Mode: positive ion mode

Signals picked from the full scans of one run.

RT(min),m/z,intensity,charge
18.01,184.966,2.3e1,-
18.01,172.958,1.6e1,-
18.01,731.490,6.1e0,-
18.02,126.960,2.3e1,-
18.02,335.863,9.1e0,-
18.03,185.961,4.1e1,-
18.03,309.829,3.3e1,-
18.03,386.803,2.7e1,-
18.03,304.884,2.0e1,-
18.03,225.892,1.5e1,-
18.03,507.694,1.2e1,-
18.04,570.647,7.1e0,-
18.05,134.478,1.6e1,-
18.05,572.637,1.4e1,-
18.05,325.315,9.1e0,-
18.05,113.024,6.1e0,-
18.05,310.839,4.8e1,-
18.05,338.822,4.0e1,-
18.05,136.466,1.8e1,-
18.05,306.862,1.3e1,-
18.05,238.937,1.3e1,-
18.07,159.969,4.9e1,-
18.07,144.989,2.3e1,-
18.07,153.949,1.5e1,-
18.07,132.973,7.1e0,-
18.07,164.449,5.5e0,-
18.08,155.991,1.7e1,-
18.08,104.960,1.0e1,-
18.08,173.948,8.1e0,-
18.09,310.835,4.8e1,-
18.09,165.448,4.6e1,-
18.09,287.880,3.9e1,-
18.09,210.922,3.6e1,-
18.09,415.726,2.9e1,-
18.09,262.856,1.7e1,-
18.09,203.395,1.2e1,-
18.09,174.454,1.1e1,-
18.09,136.462,1.0e1,-
18.10,305.857,4.1e1,-
18.10,146.982,1.6e1,-
18.10,685.487,6.9e0,-
18.10,363.763,2.1e1,-
18.10,140.958,1.6e1,-
18.10,607.604,1.2e1,-
18.10,431.723,9.1e0,-
18.11,133.974,2.1e1,-
18.11,144.937,1.8e1,-
18.11,412.736,1.7e1,-
18.11,375.779,1.1e1,-
18.11,108.966,6.1e0,-
18.13,223.910,2.3e1,-
18.13,100.512,2.2e1,-
18.13,276.884,2.0e1,-
18.14,334.860,5.1e1,-
18.14,131.928,1.1e1,-
18.14,421.750,1.0e1,-
18.15,293.835,5.3e1,-
18.15,115.973,4.8e1,-
18.15,578.608,1.3e1,-
18.15,218.870,9.1e0,-
18.15,279.320,5.1e0,-
18.16,109.025,1.2e1,-
18.16,352.272,4.4e0,-
18.16,191.929,1.3e1,-
18.17,117.938,2.4e1,-
18.17,127.964,9.1e0,-
18.18,259.882,3.2e1,-
18.19,126.968,1.6e1,-
18.19,166.451,8.4e0,-
18.19,113.876,7.1e0,-
18.20,414.721,4.4e1,-
18.20,160.968,8.1e0,-
18.20,111.524,4.1e0,-
18.21,417.726,6.1e0,-
18.21,256.878,2.6e1,-
18.21,144.941,1.9e1,-
18.21,455.739,1.2e1,-
18.21,300.893,7.4e0,-
18.21,253.865,4.2e0,-
18.22,363.778,2.6e1,-
18.22,184.980,1.8e1,-
18.22,247.854,1.3e1,-
18.23,145.935,4.3e1,-
18.23,369.736,1.5e1,-
18.23,137.966,1.1e1,-
18.23,340.821,7.1e0,-
18.23,603.564,7.1e0,-
18.24,303.883,1.6e1,-
18.25,415.731,1.6e1,-
18.25,117.966,1.1e1,-
18.26,363.769,2.7e1,-
18.26,410.740,2.1e1,-
18.26,453.751,1.0e1,-
18.26,339.821,8.1e0,-
18.26,110.980,6.1e0,-
18.27,129.958,9.1e0,-
18.27,146.940,1.4e1,-
18.27,101.971,1.1e1,-
18.27,157.993,7.1e0,-
18.28,111.026,2.2e1,-
18.28,140.953,1.6e1,-
18.28,144.935,1.5e1,-
18.29,408.763,3.2e1,-
18.29,247.860,1.7e1,-
18.29,100.939,1.5e1,-
18.29,238.934,1.1e1,-
18.30,338.829,4.3e1,-
18.30,107.962,1.0e1,-
18.30,169.978,1.0e1,-
18.30,254.883,5.1e0,-
18.30,133.973,4.1e0,-
18.31,263.859,4.7e1,-
18.31,115.971,3.3e1,-
18.32,194.923,5.1e0,-
18.32,363.772,2.2e1,-
18.34,112.961,3.3e1,-
18.34,108.968,1.1e1,-
18.36,117.941,3.8e1,-
18.36,408.773,2.1e1,-
18.36,107.959,1.1e1,-
18.37,112.964,2.0e1,-
18.37,369.729,5.1e0,-
18.38,182.979,4.1e1,-
18.38,146.937,1.9e1,-
18.38,129.964,6.1e0,-
18.39,234.943,2.4e1,-
18.39,126.979,9.1e0,-
18.39,149.953,8.1e0,-
18.39,398.735,7.1e0,-
18.39,125.962,6.1e0,-
18.40,186.957,5.0e1,-
18.40,412.721,8.1e0,-
18.40,298.841,5.1e0,-
18.41,293.832,2.7e1,-
18.42,193.916,4.9e1,-
18.42,261.863,7.1e0,-
18.43,145.934,4.1e1,-
18.43,263.864,2.7e1,-
18.43,160.962,6.3e0,-
18.43,137.972,1.2e1,-
18.43,275.875,1.1e1,-
18.43,169.975,8.8e0,-
18.43,138.970,6.1e0,-
18.43,415.705,5.1e0,-
18.44,338.830,3.0e1,-
18.44,112.021,9.1e0,-
18.46,125.971,8.1e0,-
18.46,101.973,6.1e0,-
18.47,124.962,4.1e0,-
18.48,310.839,1.6e1,-
18.48,235.862,1.1e1,-
18.49,112.962,1.7e1,-
18.49,111.027,1.0e1,-
18.49,414.727,2.1e1,-
18.49,140.959,1.3e1,-
18.49,236.940,1.1e1,-
18.50,111.974,2.2e1,-
18.50,256.880,9.1e0,-
18.51,100.936,2.8e1,-
18.51,100.512,6.1e0,-
18.53,193.922,4.5e1,-
18.54,153.946,7.1e0,-
18.54,103.962,8.1e0,-
18.55,137.968,1.1e1,-
18.55,236.937,8.1e0,-
18.55,105.964,7.1e0,-
18.56,408.760,2.0e1,-
18.57,146.939,2.5e1,-
18.57,247.864,4.1e0,-
18.58,293.837,1.4e1,-
18.58,102.097,8.1e0,-
18.60,139.966,4.4e1,-
18.60,135.946,2.6e1,-
18.60,137.963,8.1e0,-
18.60,410.740,6.1e0,-
18.60,246.855,4.3e1,-
18.61,241.881,1.6e1,-
18.61,111.031,1.0e1,-
18.62,258.875,4.2e1,-
18.62,338.828,2.6e1,-
18.63,100.937,2.3e1,-
18.63,146.939,2.1e1,-
18.63,102.020,5.1e0,-
18.64,171.986,5.1e0,-
18.70,139.028,8.1e0,-
18.71,146.944,2.9e1,-
18.71,235.862,1.2e1,-
18.71,135.949,3.7e1,-
18.72,156.961,8.1e0,-
18.72,115.975,8.1e0,-
18.73,116.965,7.7e0,-
18.74,186.958,3.0e1,-
18.75,258.879,3.1e1,-
18.75,184.983,1.2e1,-
18.76,246.855,3.0e1,-
18.76,414.716,1.5e1,-
18.76,154.965,8.1e0,-
18.76,103.963,6.5e0,-
18.77,139.971,2.4e1,-
18.77,111.032,7.1e0,-
18.78,102.092,4.1e0,-
18.79,159.965,1.7e1,-
18.80,136.953,4.1e0,-
18.81,126.961,5.1e0,-
18.82,142.963,3.2e1,-
18.82,303.863,6.1e0,-
18.82,102.092,4.1e0,-
18.82,115.969,1.3e1,-
18.83,146.938,2.2e1,-
18.84,112.964,9.1e0,-
18.84,140.995,5.1e0,-
18.85,453.759,6.7e0,-
18.85,102.097,4.6e0,-
18.86,139.967,2.3e1,-
18.87,107.956,2.6e1,-
18.88,338.829,1.7e1,-
18.88,111.971,1.2e1,-
18.89,143.961,4.8e1,-
18.90,275.883,9.1e0,-
18.93,135.952,2.8e1,-
18.93,129.954,5.2e0,-
18.93,140.954,6.1e0,-
18.94,146.942,2.3e1,-
18.94,262.853,1.3e1,-
18.94,195.916,9.1e0,-
18.95,273.890,6.1e0,-
18.95,137.975,6.1e0,-
18.96,163.942,1.9e1,-
18.97,140.996,8.1e0,-
18.98,129.954,5.2e0,-
18.98,115.948,6.1e0,-
18.99,114.974,1.3e1,-
19.00,154.967,9.1e0,-
19.03,246.857,1.5e1,-
19.04,135.949,4.6e1,-
19.05,146.941,2.5e1,-
19.06,145.933,4.5e1,-
19.06,184.983,8.1e0,-
19.06,112.955,5.1e0,-
19.07,115.944,5.1e0,-
19.08,143.962,3.4e1,-
19.08,186.954,2.7e1,-
19.08,139.971,2.2e1,-
19.08,139.026,9.1e0,-
19.10,111.029,6.2e0,-
19.10,203.035,5.1e0,-
19.11,119.947,4.1e0,-
19.12,107.954,2.0e1,-
19.12,246.862,1.5e1,-
19.15,146.943,2.3e1,-
19.16,114.966,1.3e1,-
19.16,275.884,6.1e0,-
19.16,128.038,4.1e0,-
19.18,101.967,7.1e0,-
19.18,101.946,5.1e0,-
19.19,111.979,6.1e0,-
19.19,136.952,5.1e0,-
19.20,186.959,2.4e1,-
19.20,143.958,3.2e1,-
19.20,130.971,3.1e1,-
19.20,159.961,1.1e1,-
19.20,102.100,5.5e0,-
19.23,139.026,8.5e0,-
19.23,126.966,5.1e0,-
19.24,128.956,3.8e1,-
19.24,100.940,2.1e1,-
19.26,142.965,2.0e1,-
19.27,139.966,1.4e1,-
19.28,154.973,8.8e0,-
19.30,408.765,1.0e1,-
19.31,100.933,1.1e1,-
19.31,159.971,1.0e1,-
19.33,154.969,5.1e0,-
19.34,145.934,4.8e1,-
19.35,116.947,6.1e0,-
19.37,100.936,1.6e1,-
19.37,246.851,7.3e0,-
19.37,140.998,6.1e0,-
19.37,139.962,1.4e1,-
19.40,145.932,3.9e1,-
19.40,102.096,7.7e0,-
19.43,146.940,2.2e1,1
19.43,111.038,6.1e0,-
19.44,100.938,1.6e1,-
19.45,154.974,5.8e0,-
